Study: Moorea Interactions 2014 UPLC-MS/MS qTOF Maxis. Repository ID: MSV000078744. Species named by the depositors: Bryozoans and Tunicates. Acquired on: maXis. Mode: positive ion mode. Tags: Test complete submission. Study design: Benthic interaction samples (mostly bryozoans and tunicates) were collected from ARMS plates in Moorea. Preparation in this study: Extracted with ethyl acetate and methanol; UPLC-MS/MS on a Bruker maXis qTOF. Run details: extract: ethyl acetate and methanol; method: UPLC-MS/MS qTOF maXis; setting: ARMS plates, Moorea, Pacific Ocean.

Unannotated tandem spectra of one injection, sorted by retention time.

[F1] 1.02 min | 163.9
{"peaks": [[97.9,46],[104.0,32],[116.3,5],[116.9,100],[117.9,38],[133.8,32],[134.1,26],[138.9,28],[139.9,38],[142.9,48],[145.4,41],[152.9,26],[163.9,43]]}

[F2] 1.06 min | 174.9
{"peaks": [[49.4,21],[52.4,18],[61.6,16],[105.4,22],[107.0,15],[116.9,19],[120.9,23],[122.9,38],[124.9,14],[125.1,6],[133.9,23],[134.9,22],[134.9,8],[136.9,14],[138.9,86],[139.9,18],[140.9,41],[150.9,18],[156.2,9],[156.9,62],[156.9,13],[157.5,11],[157.9,18],[158.9,23],[167.8,4],[174.9,100]]}

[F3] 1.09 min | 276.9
{"peaks": [[63.9,38],[75.0,52],[125.0,44],[134.9,41],[138.9,41],[145.2,32],[152.9,68],[154.0,39],[156.1,34],[162.9,32],[185.2,39],[194.9,37],[198.9,67],[209.0,37],[212.9,35],[216.8,37],[216.9,100],[220.9,43],[234.9,48],[235.9,84],[236.9,34],[239.0,47],[242.9,34],[245.9,37],[252.9,36],[255.1,43],[260.8,35],[269.9,50]]}

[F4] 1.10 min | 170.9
{"peaks": [[63.9,31],[76.5,52],[82.6,29],[97.9,43],[105.0,38],[106.9,39],[107.4,53],[115.5,38],[115.9,40],[116.4,46],[116.9,42],[117.9,39],[118.1,44],[124.9,46],[126.9,32],[129.0,29],[130.0,47],[133.5,31],[133.9,42],[134.4,37],[134.9,100],[135.9,31],[136.9,31],[138.0,42],[143.0,30],[152.9,94],[158.5,31],[170.9,77]]}

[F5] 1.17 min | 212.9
{"peaks": [[73.2,27],[77.4,25],[88.9,32],[104.9,24],[106.9,32],[108.9,31],[115.9,34],[120.9,24],[122.9,30],[124.9,52],[125.9,32],[126.9,26],[133.9,100],[134.1,15],[134.4,34],[134.9,24],[134.9,38],[143.0,29],[143.1,19],[148.9,22],[151.9,27],[152.9,25],[156.9,26],[156.9,21],[163.9,35],[168.9,34],[172.9,16],[194.9,20]]}

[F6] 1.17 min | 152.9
{"peaks": [[89.1,22],[94.2,31],[116.9,40],[116.9,31],[121.4,43],[134.9,100],[136.9,31],[138.9,35],[152.9,58]]}

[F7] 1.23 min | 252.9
{"peaks": [[55.9,30],[64.1,37],[95.0,22],[104.6,32],[109.8,31],[133.4,22],[136.9,27],[137.9,26],[156.9,45],[167.9,22],[176.8,31],[178.0,23],[184.9,22],[194.9,29],[198.9,75],[200.9,27],[201.2,28],[212.9,36],[216.9,100],[217.9,24],[218.9,25],[231.9,41],[232.9,22],[234.9,98],[235.9,29],[236.9,25],[237.9,22],[252.9,26]]}

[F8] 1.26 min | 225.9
{"peaks": [[91.1,4],[107.0,33],[109.1,30],[116.9,34],[116.9,35],[119.0,32],[120.9,100],[121.9,39],[127.7,4],[134.9,30],[138.9,53],[139.9,11],[147.0,51],[150.1,36],[156.9,34],[159.3,33],[166.9,33],[167.9,19],[170.9,34],[174.9,46],[184.9,27],[198.9,36]]}

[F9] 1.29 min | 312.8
{"peaks": [[135.0,27],[141.0,34],[149.0,31],[170.9,27],[185.8,26],[186.9,25],[219.0,33],[234.4,34],[239.0,25],[251.8,31],[258.0,28],[258.6,36],[259.8,39],[263.8,32],[271.3,33],[271.8,34],[276.7,25],[276.8,52],[278.8,28],[286.8,29],[290.8,34],[291.4,28],[294.8,100],[296.8,31],[299.8,32],[300.3,28],[304.8,28],[312.8,31]]}

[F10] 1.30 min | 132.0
{"peaks": [[89.4,100],[106.9,98],[116.9,67],[120.9,77],[120.9,82]]}

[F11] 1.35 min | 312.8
{"peaks": [[63.5,61],[136.7,40],[160.5,34],[167.0,41],[172.9,51],[174.9,46],[194.9,43],[197.0,45],[218.8,36],[225.3,57],[227.8,44],[230.9,39],[232.6,49],[238.8,39],[241.0,44],[245.8,44],[258.8,47],[259.8,53],[260.8,39],[261.8,37],[269.3,51],[269.9,47],[276.8,41],[277.8,46],[278.8,37],[294.8,100],[295.8,42],[312.8,41]]}

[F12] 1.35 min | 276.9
{"peaks": [[56.8,28],[77.1,35],[116.9,44],[126.5,41],[134.9,60],[135.0,25],[152.9,45],[156.8,13],[163.9,40],[173.9,42],[177.9,29],[180.9,38],[195.4,49],[198.9,26],[198.9,51],[199.0,47],[201.9,50],[206.9,41],[211.9,54],[212.9,38],[214.8,19],[216.9,40],[218.9,29],[230.9,44],[234.9,100],[251.8,43],[252.9,37]]}

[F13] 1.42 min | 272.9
{"peaks": [[70.9,25],[101.0,31],[104.4,27],[120.9,27],[128.0,25],[140.9,33],[141.8,37],[149.0,32],[156.9,47],[164.9,33],[165.9,41],[188.9,28],[198.9,29],[210.9,29],[215.9,40],[216.6,30],[216.9,25],[226.9,55],[231.9,38],[234.9,100],[239.9,36],[242.4,49],[242.8,30],[242.9,37],[256.2,36],[260.8,39],[262.8,40],[269.8,33]]}

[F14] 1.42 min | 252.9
{"peaks": [[51.8,19],[109.8,21],[119.6,19],[127.5,33],[134.9,24],[138.9,20],[148.8,23],[162.9,23],[174.9,20],[176.9,34],[179.0,28],[180.9,23],[185.9,22],[185.9,22],[186.9,24],[198.9,36],[199.9,22],[200.9,26],[200.9,22],[200.9,27],[201.9,28],[208.9,38],[216.9,87],[217.9,25],[234.9,100],[235.9,39],[235.9,32],[236.9,27]]}

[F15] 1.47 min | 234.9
{"peaks": [[48.1,36],[57.7,49],[87.6,47],[98.1,34],[100.9,37],[101.2,37],[106.2,46],[108.0,39],[113.5,35],[116.9,37],[122.9,47],[138.9,38],[142.9,38],[143.9,51],[152.9,52],[167.0,40],[182.9,50],[183.9,50],[185.9,38],[191.9,37],[191.9,50],[198.9,100],[200.9,72],[200.9,59],[209.9,41],[216.9,42],[218.9,35],[234.9,96]]}

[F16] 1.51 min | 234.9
{"peaks": [[47.2,24],[56.7,32],[66.7,29],[98.9,23],[104.9,28],[113.9,24],[118.7,28],[124.9,40],[125.8,32],[131.0,31],[132.9,25],[132.9,30],[133.9,34],[134.9,30],[156.9,37],[168.9,34],[185.9,29],[186.9,30],[186.9,23],[197.1,34],[198.9,100],[199.9,34],[200.9,33],[208.9,30],[218.9,28],[222.9,30],[232.9,37],[234.9,56]]}

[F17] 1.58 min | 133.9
{"peaks": [[49.7,28],[59.5,17],[61.6,34],[63.3,55],[64.9,12],[65.6,44],[88.9,28],[97.9,30],[106.9,69],[115.9,54],[116.9,100],[118.9,36],[124.9,27],[124.9,45],[125.4,38]]}

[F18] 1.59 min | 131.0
{"peaks": [[70.9,100],[116.9,83]]}

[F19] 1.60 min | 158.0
{"peaks": [[56.5,23],[73.0,22],[75.0,9],[90.3,15],[97.9,43],[98.9,13],[100.7,10],[102.0,26],[107.9,30],[110.5,16],[115.9,55],[116.4,55],[116.9,35],[120.9,22],[121.0,24],[124.3,12],[124.9,72],[133.6,31],[133.9,76],[134.4,33],[134.9,53],[134.9,29],[135.4,16],[138.9,47],[139.9,30],[142.9,100],[143.9,26],[152.9,20]]}

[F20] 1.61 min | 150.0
{"peaks": [[90.5,17],[116.9,100],[118.9,26],[142.9,41]]}

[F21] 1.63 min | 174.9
{"peaks": [[50.1,26],[62.7,23],[68.9,25],[97.9,30],[100.9,23],[108.4,24],[116.9,31],[117.0,24],[122.9,36],[124.9,23],[127.9,31],[129.4,24],[133.8,29],[133.9,23],[134.4,37],[134.9,67],[138.9,100],[140.9,23],[142.9,23],[147.6,22],[148.9,22],[156.9,22],[156.9,53],[157.9,22],[158.9,24],[163.9,25],[168.9,28],[174.9,65]]}

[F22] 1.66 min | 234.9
{"peaks": [[112.3,39],[113.0,52],[125.0,39],[125.9,45],[132.9,54],[138.9,46],[149.9,44],[150.9,42],[150.9,52],[152.9,43],[153.9,39],[163.1,44],[168.9,50],[173.9,46],[177.9,53],[181.9,55],[185.9,53],[188.9,42],[191.9,39],[193.4,56],[198.9,44],[202.9,67],[204.9,46],[208.9,43],[214.9,40],[230.9,55],[232.9,40],[234.9,100]]}

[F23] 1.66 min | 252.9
{"peaks": [[64.8,21],[78.7,21],[91.4,24],[106.4,25],[119.0,33],[139.9,25],[143.0,24],[156.9,26],[165.9,22],[175.5,24],[182.4,28],[188.5,28],[195.1,22],[198.9,53],[199.9,69],[200.4,23],[200.9,28],[201.8,22],[208.6,24],[209.4,24],[216.9,42],[218.9,22],[219.9,25],[231.5,33],[232.4,25],[234.9,100],[235.9,25],[237.9,22]]}

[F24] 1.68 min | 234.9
{"peaks": [[92.8,33],[98.0,33],[105.7,28],[124.8,51],[127.9,43],[140.7,25],[156.9,25],[156.9,26],[157.9,38],[166.0,27],[167.9,38],[168.9,35],[170.9,35],[177.9,38],[178.9,39],[186.0,43],[196.9,28],[198.9,80],[199.9,35],[204.9,38],[209.9,31],[212.9,39],[216.9,100],[217.9,29],[218.9,36],[232.9,26],[234.8,34],[234.9,76]]}

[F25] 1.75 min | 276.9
{"peaks": [[64.6,47],[82.2,43],[116.9,52],[134.9,43],[151.3,42],[152.9,82],[162.9,33],[170.9,56],[182.9,42],[184.1,44],[198.9,34],[198.9,31],[198.9,42],[199.7,24],[201.3,17],[216.9,100],[219.9,42],[223.1,60],[225.8,46],[228.6,31],[230.9,79],[234.9,70],[236.9,40],[252.9,49],[254.8,38],[272.9,36]]}

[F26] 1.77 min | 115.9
{"peaks": [[103.4,100]]}

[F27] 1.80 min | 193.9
{"peaks": [[75.7,23],[105.1,14],[116.9,34],[121.0,17],[124.9,24],[134.0,8],[134.9,100],[143.9,20],[150.0,14],[152.9,12],[154.9,15],[161.9,17],[186.9,14]]}

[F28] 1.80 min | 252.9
{"peaks": [[56.1,16],[57.3,19],[66.9,18],[82.3,27],[116.7,13],[121.5,14],[156.9,19],[157.9,14],[164.2,14],[165.4,16],[168.9,19],[174.0,16],[198.9,83],[199.9,27],[200.5,16],[200.9,14],[215.9,15],[216.9,100],[217.9,22],[218.9,19],[224.1,18],[230.9,13],[231.9,16],[234.4,14],[234.9,40],[235.9,37],[237.9,19],[252.9,25]]}

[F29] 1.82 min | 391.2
{"peaks": [[78.4,42],[90.7,5],[125.7,13],[149.0,100],[197.9,39],[278.8,42],[290.8,58],[294.8,36],[300.3,46],[307.2,27],[318.8,29],[323.9,48],[325.8,60],[328.3,47],[330.8,57],[342.8,51],[343.8,38],[351.1,31],[352.8,58],[354.8,30],[354.9,33],[355.8,45],[374.8,47]]}

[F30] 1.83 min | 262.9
{"peaks": [[58.2,39],[117.3,43],[125.4,45],[131.0,32],[134.0,44],[164.9,40],[175.9,34],[180.9,35],[182.9,86],[194.9,38],[195.9,53],[198.9,51],[205.1,66],[219.9,42],[222.9,62],[223.4,37],[223.9,50],[225.8,56],[226.9,39],[228.9,38],[231.5,48],[232.8,43],[234.9,41],[239.4,55],[244.9,100],[245.9,58],[247.9,35],[261.1,33]]}

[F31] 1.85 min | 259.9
{"peaks": [[48.8,27],[71.1,39],[71.7,31],[72.2,37],[115.0,23],[140.9,27],[151.0,37],[152.1,47],[166.9,34],[168.9,30],[182.9,17],[196.9,31],[197.9,35],[198.9,38],[199.9,19],[200.9,20],[200.9,40],[213.9,30],[215.0,30],[216.9,37],[218.9,33],[218.9,44],[226.9,29],[231.9,29],[234.9,100],[236.9,32],[252.9,29],[254.9,20]]}

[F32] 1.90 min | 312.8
{"peaks": [[109.1,36],[131.0,38],[144.0,35],[171.0,38],[177.3,31],[186.6,28],[192.9,45],[216.1,41],[217.9,35],[228.8,28],[251.8,33],[256.8,45],[260.8,47],[270.3,49],[272.8,38],[276.8,69],[277.8,29],[278.8,36],[278.9,33],[286.8,28],[294.8,100],[294.9,32],[295.9,29],[296.8,40],[299.8,44],[301.9,31],[309.3,34],[312.8,49]]}

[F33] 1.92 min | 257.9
{"peaks": [[49.6,48],[87.9,32],[99.0,34],[99.6,12],[118.3,45],[118.9,26],[134.9,37],[138.9,34],[143.5,39],[144.9,35],[154.9,15],[160.0,35],[161.0,25],[172.9,54],[174.9,37],[176.9,35],[178.9,34],[179.1,20],[187.0,39],[194.9,18],[198.9,28],[200.9,40],[212.9,25],[212.9,21],[216.9,33],[217.9,29],[234.9,29],[236.9,100]]}

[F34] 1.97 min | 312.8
{"peaks": [[130.1,26],[163.2,31],[166.9,23],[175.9,33],[197.9,32],[212.9,26],[218.1,34],[218.9,27],[227.9,34],[233.8,22],[234.9,29],[240.0,32],[242.9,27],[252.3,32],[252.8,23],[258.7,23],[258.8,18],[259.9,26],[261.8,20],[263.8,19],[268.8,29],[269.8,27],[276.8,47],[276.9,38],[286.8,28],[294.8,100],[295.8,31],[296.8,23]]}

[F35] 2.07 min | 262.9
{"peaks": [[73.5,28],[77.3,24],[86.9,28],[107.7,27],[172.9,29],[174.9,26],[175.4,38],[182.9,23],[196.9,28],[198.9,100],[198.9,35],[200.9,34],[200.9,36],[204.1,26],[207.9,28],[208.9,32],[210.8,27],[216.9,30],[218.9,31],[226.9,39],[232.0,29],[234.9,62],[234.9,36],[236.8,23],[239.9,25],[244.4,26],[246.9,36],[248.9,31]]}

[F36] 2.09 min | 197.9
{"peaks": [[84.2,26],[105.1,9],[107.5,25],[111.3,21],[116.9,28],[117.9,19],[118.9,21],[120.9,34],[121.9,14],[122.9,16],[134.9,25],[136.9,29],[138.9,100],[139.9,31],[140.9,28],[146.9,11],[150.9,26],[156.9,75],[158.9,31],[159.9,25],[160.9,8],[163.5,27],[172.9,33],[174.9,79],[175.9,16],[176.9,26],[188.1,18],[192.9,28]]}

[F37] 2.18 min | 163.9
{"peaks": [[66.2,5],[88.9,48],[94.1,49],[104.0,34],[106.9,50],[115.9,37],[116.9,32],[120.9,35],[133.9,39],[134.9,32],[134.9,38],[142.9,100],[143.4,33],[145.7,13],[154.9,43],[155.9,56],[157.7,4]]}

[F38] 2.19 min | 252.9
{"peaks": [[51.7,30],[82.4,33],[98.0,23],[121.0,23],[149.9,24],[156.9,31],[168.9,23],[173.9,28],[178.9,25],[182.4,25],[183.9,25],[195.6,25],[198.9,85],[199.9,23],[200.9,29],[208.9,23],[209.9,29],[216.9,25],[217.9,38],[218.9,24],[219.0,27],[230.9,23],[234.9,100],[234.9,26],[235.9,26],[236.0,25],[237.0,25],[252.9,33]]}

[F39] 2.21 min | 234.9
{"peaks": [[84.6,24],[96.9,22],[104.9,15],[118.9,14],[122.9,16],[123.0,16],[140.9,17],[146.2,18],[151.0,19],[161.9,23],[164.9,19],[165.9,20],[168.9,23],[170.9,14],[172.9,16],[174.9,15],[177.9,17],[178.9,16],[181.6,23],[198.9,100],[200.9,16],[208.9,28],[213.0,23],[216.9,17],[217.9,13],[226.8,21],[232.9,22],[234.9,23]]}

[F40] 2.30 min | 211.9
{"peaks": [[68.1,43],[72.3,26],[96.4,26],[97.0,25],[98.4,32],[104.9,26],[106.9,39],[115.9,64],[116.0,28],[116.4,36],[123.0,32],[124.9,57],[132.9,25],[133.0,28],[134.0,73],[141.9,27],[142.9,40],[143.0,100],[145.1,43],[150.9,24],[152.9,31],[156.9,27],[158.9,30],[164.9,35],[166.9,28],[168.9,23],[184.9,26],[194.9,36]]}

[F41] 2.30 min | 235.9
{"peaks": [[99.0,48],[107.0,31],[113.6,29],[116.9,34],[121.9,40],[134.9,100],[162.0,42],[177.9,39],[178.9,39],[180.9,81],[181.9,41],[182.9,11],[184.9,28],[194.9,41],[198.9,54],[199.9,42],[200.9,52],[203.9,45],[208.9,33],[214.9,46],[216.9,37],[217.9,23],[218.9,42]]}

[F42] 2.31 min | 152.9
{"peaks": [[78.8,20],[116.9,100],[134.9,25],[146.9,31],[150.7,25],[152.9,48]]}

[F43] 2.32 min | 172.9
{"peaks": [[63.9,29],[79.8,24],[89.0,23],[97.9,38],[98.4,32],[98.9,26],[115.9,52],[116.9,54],[117.0,21],[117.9,20],[118.9,21],[121.9,22],[124.5,30],[124.9,28],[125.5,21],[134.0,80],[136.9,25],[138.7,20],[138.9,60],[139.9,22],[143.0,26],[143.0,35],[152.9,35],[156.9,100],[166.9,22],[167.5,20],[168.8,22],[170.9,29]]}

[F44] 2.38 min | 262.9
{"peaks": [[55.4,46],[82.8,34],[99.0,26],[101.9,30],[116.9,36],[132.9,24],[134.9,31],[136.9,25],[182.9,29],[182.9,33],[193.9,34],[197.9,33],[198.9,52],[200.9,30],[206.9,33],[216.9,71],[217.1,32],[218.5,27],[219.9,24],[226.9,24],[230.4,30],[232.9,39],[234.9,100],[243.9,28],[244.9,33],[244.9,31],[252.9,44],[262.9,38]]}

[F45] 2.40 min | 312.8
{"peaks": [[69.2,27],[114.0,24],[137.0,22],[137.0,35],[146.9,22],[150.9,32],[185.9,39],[198.2,25],[199.9,27],[208.9,31],[220.8,25],[238.8,23],[245.8,26],[246.2,27],[258.8,48],[259.3,25],[260.8,24],[268.9,30],[270.3,34],[270.9,28],[276.8,44],[278.1,29],[278.8,32],[290.8,24],[294.8,100],[295.8,27],[296.8,36],[312.8,25]]}

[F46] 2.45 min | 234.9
{"peaks": [[54.5,44],[70.6,49],[86.6,66],[95.8,40],[101.0,42],[108.7,43],[111.4,42],[116.9,52],[132.9,45],[138.9,42],[142.9,58],[156.9,53],[158.9,41],[170.9,41],[176.9,41],[176.9,53],[180.9,54],[182.9,34],[186.9,60],[198.9,67],[199.9,46],[200.9,39],[204.9,41],[208.9,42],[214.9,34],[216.9,41],[234.9,100],[234.9,35]]}

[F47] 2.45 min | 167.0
{"peaks": [[106.9,37],[115.9,55],[116.9,27],[133.9,50],[142.9,100],[145.0,24]]}

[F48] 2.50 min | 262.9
{"peaks": [[54.8,24],[86.0,24],[115.6,30],[124.9,30],[142.0,22],[156.9,31],[168.9,31],[168.9,27],[176.9,19],[177.9,40],[182.9,37],[183.9,30],[187.1,23],[198.9,80],[216.9,27],[223.4,28],[224.9,36],[234.9,100],[234.9,26],[235.7,8],[235.9,17],[236.9,21],[237.9,20],[244.9,17],[252.9,23],[252.9,20],[258.8,20]]}

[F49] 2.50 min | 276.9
{"peaks": [[56.6,41],[91.6,85],[94.5,47],[116.9,36],[126.9,35],[130.0,35],[134.9,86],[135.9,44],[136.9,37],[139.0,44],[152.9,45],[161.9,46],[162.9,31],[164.9,48],[164.9,40],[165.7,43],[170.9,35],[183.0,38],[194.9,44],[198.9,45],[201.9,47],[203.0,36],[203.1,34],[214.9,37],[216.9,100],[234.9,46],[234.9,65],[236.9,28]]}

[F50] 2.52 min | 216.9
{"peaks": [[109.1,33],[113.0,45],[130.9,31],[135.9,29],[138.9,32],[142.9,35],[148.9,33],[151.9,25],[153.0,24],[156.9,47],[158.9,7],[167.9,26],[170.9,35],[174.9,25],[175.9,42],[179.9,44],[184.9,42],[186.9,100],[194.9,26],[200.7,23],[205.7,21],[212.9,11],[214.9,15]]}

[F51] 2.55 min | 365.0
{"peaks": [[51.1,21],[134.9,53],[165.0,34],[165.4,21],[196.7,18],[206.8,37],[212.9,36],[226.8,42],[227.5,18],[232.9,39],[232.9,43],[237.8,31],[240.9,23],[241.0,40],[244.8,55],[255.8,28],[256.3,44],[258.8,37],[264.9,37],[272.8,16],[285.8,49],[299.6,12],[303.8,41],[305.8,100],[315.8,26],[346.8,31],[361.1,22],[363.1,31]]}
